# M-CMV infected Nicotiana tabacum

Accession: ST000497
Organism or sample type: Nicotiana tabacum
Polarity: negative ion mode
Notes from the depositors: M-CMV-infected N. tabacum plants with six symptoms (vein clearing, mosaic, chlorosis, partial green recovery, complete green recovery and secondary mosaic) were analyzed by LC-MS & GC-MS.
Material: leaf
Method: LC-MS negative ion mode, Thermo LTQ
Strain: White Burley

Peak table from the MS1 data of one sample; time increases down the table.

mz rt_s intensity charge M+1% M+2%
298.1 41 7.7e3 - - -
179.1 41 1.0e6 1 6 2
133.1 41 1.1e5 - - -
358.9 41 6.2e4 1 23 -
215.1 41 4.1e4 - - -
99.0 41 2.7e4 - - -
225.0 41 2.6e4 - - -
119.1 41 2.5e4 - - -
217.1 41 1.4e4 - - -
219.0 41 1.1e4 - - -
388.0 41 1.1e4 - - -
242.0 42 6.8e4 - - -
89.0 42 5.8e4 - - -
397.0 42 2.7e4 1 33 -
143.1 42 1.9e4 - - -
121.0 42 1.4e4 - - -
151.1 42 1.3e4 - - -
315.0 42 1.1e4 1 26 -
278.9 42 3.8e4 - - -
207.9 42 2.8e4 - - -
164.1 42 2.5e4 - - -
226.0 42 1.2e4 - - -
388.9 42 8.1e3 - - -
87.0 43 7.5e4 - - -
175.1 43 5.6e4 1 12 -
364.1 43 3.7e4 - - -
103.0 43 2.7e4 - - -
128.1 43 2.3e4 - - -
173.1 43 1.7e4 - - -
368.1 43 1.4e4 - - -
129.0 43 1.2e4 - - -
160.9 44 1.9e5 - - -
260.8 44 3.3e4 - - -
101.0 44 1.7e4 - - -
154.2 44 1.6e4 - - -
153.0 44 9.3e3 - - -
137.1 44 8.1e3 - - -
91.0 44 6.7e4 - - -
355.1 44 1.2e4 - - -
134.2 44 1.0e4 - - -
114.1 44 4.6e4 - - -
259.0 45 1.0e4 - - -
415.2 45 1.2e5 1 18 5
453.2 45 2.7e4 1 20 15
157.1 45 1.4e4 - - -
437.2 45 1.3e4 1 35 22
253.1 46 5.5e4 1 16 -
160.2 46 4.2e4 - - -
158.1 47 2.2e4 - - -
159.1 47 7.2e3 - - -
284.1 47 1.1e4 - - -
188.0 48 3.2e4 - - -
204.1 48 8.9e3 - - -
341.1 50 1.1e6 1 13 3
683.1 50 1.8e5 1 27 10
363.0 50 4.2e4 1 29 22
705.2 50 3.6e4 1 37 22
422.8 50 3.1e4 1 16 19
721.2 50 2.7e4 1 34 10
404.1 50 2.6e4 1 14 -
387.1 50 2.2e4 1 28 -
379.1 50 2.0e4 1 15 -
745.1 50 1.3e4 1 13 -
440.8 50 1.0e4 - - -
113.0 50 7.8e3 - - -
744.3 50 7.3e3 - - -
116.1 52 3.4e4 - - -
311.0 53 8.0e3 1 16 -
174.1 53 1.3e4 - - -
220.9 53 7.4e3 - - -
303.9 54 9.4e3 1 14 7
329.1 57 9.3e3 1 15 -
222.7 60 1.1e4 - - -
395.0 61 9.0e3 1 16 11
197.0 61 8.6e3 - - -
151.0 64 4.7e5 1 7 4
208.9 64 2.6e4 1 23 23
343.0 64 1.8e4 1 22 26
148.1 65 1.0e4 - - -
279.1 67 7.9e3 1 14 -
122.1 69 1.3e4 - - -
330.1 70 1.8e4 1 17 5
246.9 71 7.6e4 1 9 2
123.0 71 3.3e4 - - -
203.1 71 1.0e4 1 13 -
218.0 71 1.4e5 1 11 6
309.1 71 7.3e3 1 24 -
168.0 71 5.3e4 1 11 5
180.1 71 1.9e4 1 18 -
187.1 74 1.0e4 - - -
150.0 74 1.9e4 - - -
242.1 75 1.1e4 - - -
243.9 76 2.6e4 1 11 8
208.0 78 9.3e3 - - -
130.0 80 3.4e4 - - -
329.0 80 1.7e4 1 18 6
218.0 81 1.1e4 - - -
243.1 82 6.2e5 1 10 2
486.9 82 4.8e4 1 21 -
283.1 82 1.5e4 1 30 19
